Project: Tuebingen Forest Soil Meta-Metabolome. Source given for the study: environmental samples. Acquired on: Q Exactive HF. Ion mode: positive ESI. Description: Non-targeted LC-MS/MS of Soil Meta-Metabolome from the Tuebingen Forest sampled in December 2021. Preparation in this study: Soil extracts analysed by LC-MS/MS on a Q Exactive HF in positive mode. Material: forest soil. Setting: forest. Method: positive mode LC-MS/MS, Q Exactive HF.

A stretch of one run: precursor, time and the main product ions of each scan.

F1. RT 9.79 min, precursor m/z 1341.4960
[195.0626,51  281.0992,100  282.1025,11  367.1358,68  368.1396,11  453.1723,46  454.1754,10  539.2092,33  540.2121,10  625.2457,26  626.2485,8  711.2831,21  712.2860,6  797.3185,15  798.3238,6  883.3558,12  884.3577,6  911.3132,5  969.3935,10  1055.4340,6  1227.4976,8  1341.4950,51]

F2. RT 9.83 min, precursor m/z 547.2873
[69.0704,5  74.0969,26  81.0704,4  95.0858,6  109.1015,4  145.0284,21  177.0544,100  178.0578,11  195.0649,17]

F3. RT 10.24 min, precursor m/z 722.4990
[57.0705,12  74.0970,100  75.1003,4  201.1637,10  251.1789,4  253.1947,18  271.2052,7  297.1844,20  298.1881,5  299.1997,5  315.1945,4  317.2106,5]

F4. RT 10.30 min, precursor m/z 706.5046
[57.0705,12  74.0969,100  75.1003,4  271.2051,6  317.2105,44  318.2143,11]

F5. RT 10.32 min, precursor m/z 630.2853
[74.0970,36  109.1014,5  119.0493,5  133.1011,6  147.0439,100  148.0473,11  165.0545,38  301.2159,6  317.2106,10]

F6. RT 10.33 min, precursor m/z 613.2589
[57.0705,5  74.0970,36  89.0601,9  119.0492,9  133.0860,4  147.0439,100  148.0473,11  165.0545,27]

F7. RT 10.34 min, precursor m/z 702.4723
[57.0705,11  74.0970,100  75.1002,4  95.0860,4  121.1012,4  251.1795,7  269.1899,7  315.1951,17  316.1987,5  317.2106,4]

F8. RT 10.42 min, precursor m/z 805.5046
[57.0705,14  74.0970,100  75.1004,5  95.0859,5  109.1014,4  133.1012,5  217.2435,5  805.5052,21]

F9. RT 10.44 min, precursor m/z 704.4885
[57.0705,11  74.0970,100  75.1003,4  315.1946,5  317.2108,7]

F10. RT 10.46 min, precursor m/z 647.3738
[57.0706,10  74.0970,100  75.1004,6  81.0705,4  95.0861,4  109.1015,4  191.1791,4]

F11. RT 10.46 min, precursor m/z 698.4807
[57.0705,13  60.0451,11  74.0970,100  75.1002,5  81.0704,6  95.0858,6  264.2688,4  282.2789,7]

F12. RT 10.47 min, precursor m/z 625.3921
[57.0705,12  74.0970,100  89.0600,11  95.0859,5  133.0861,4  216.7626,5]

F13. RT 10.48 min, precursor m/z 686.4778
[57.0705,11  74.0970,100  299.2004,13]

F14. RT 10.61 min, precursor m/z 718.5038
[57.0705,12  74.0970,100  75.1002,4  253.1945,4  269.1898,7  317.2110,13  329.2103,6]

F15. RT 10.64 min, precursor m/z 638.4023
[57.0705,11  74.0970,100  135.1167,7  191.1791,4  271.2055,5  317.2112,13  565.3151,4]

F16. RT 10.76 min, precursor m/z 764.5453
[57.0705,14  74.0969,100  75.1003,5  191.1791,4  211.1475,4  253.1951,9  299.2001,5  317.2105,15]

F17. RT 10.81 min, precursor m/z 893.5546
[74.0970,40  510.2034,5  539.2415,100  540.2444,42  541.2471,6]

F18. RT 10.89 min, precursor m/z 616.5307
[57.0706,10  74.0970,100  89.0597,4  95.0856,4  109.1011,5  191.1792,18]

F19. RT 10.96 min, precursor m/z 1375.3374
[95.0858,3  152.8111,5  152.8235,2  152.9222,3  153.0333,3  191.1787,2  210.1508,2  218.0106,5  218.0364,5  225.0404,2  287.0086,3  299.0621,5  300.0603,3  301.0602,4  303.3335,3  357.0704,4  359.0705,3  539.2433,5  1037.5070,2  1241.0192,2  1375.3383,100]

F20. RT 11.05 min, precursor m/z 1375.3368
[95.0861,2  107.0862,2  109.1016,2  124.1366,2  152.8100,5  152.8237,3  152.9209,4  152.9337,2  153.0334,3  167.0554,2  225.0430,2  269.1913,2  285.0077,3  287.0092,3  299.0606,3  301.0615,2  357.0693,3  361.0245,3  653.4074,2  1028.6500,2  1360.3186,2  1375.3378,100]

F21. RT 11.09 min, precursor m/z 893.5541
[74.0970,13  510.2019,8  524.2174,4  539.2412,100  540.2443,39  541.2467,6]

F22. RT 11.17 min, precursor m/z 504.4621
[57.0704,11  71.0859,5  74.0970,100  75.1003,7  303.3412,9  445.2020,6]

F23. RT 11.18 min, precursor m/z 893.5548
[74.0970,34  510.2016,7  539.2416,100  540.2446,43  541.2493,7]

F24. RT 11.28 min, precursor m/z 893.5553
[74.0970,67  81.0702,4  95.0858,4  191.1789,5  510.2001,7  539.2415,100  540.2449,40  541.2493,7]

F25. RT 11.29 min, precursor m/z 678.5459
[57.0707,11  74.0970,100  75.1003,5  95.0858,5  109.1014,5  191.1789,15  211.1475,4  253.1953,11  299.2009,6  678.5464,7]

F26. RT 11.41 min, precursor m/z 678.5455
[57.0706,10  74.0970,100  75.1003,4  191.1793,9  211.1481,9  253.1948,26  254.1982,6  299.2002,19  300.2039,4]

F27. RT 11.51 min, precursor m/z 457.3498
[57.0705,5  74.0970,45  89.0600,4  90.9768,6  124.0794,4  129.9874,9  184.8890,5  250.2242,5  252.8748,6  295.8426,4  303.3373,6  323.9544,4  457.3524,100]

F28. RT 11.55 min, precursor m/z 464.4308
[57.0706,11  74.0970,100  89.0602,11]

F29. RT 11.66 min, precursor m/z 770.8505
[57.0705,12  59.0497,9  69.0704,4  71.0860,5  74.0970,53  90.9771,64  95.0857,5  105.0004,6  158.9641,61  191.1788,6  226.9513,100  226.9769,4  227.9547,4  294.9375,4  362.9271,9]

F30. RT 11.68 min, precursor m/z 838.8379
[74.0970,57  90.9771,52  95.0859,5  158.9641,47  191.1791,5  226.9514,100  226.9772,4  294.9379,5  362.9261,19  430.9121,6]
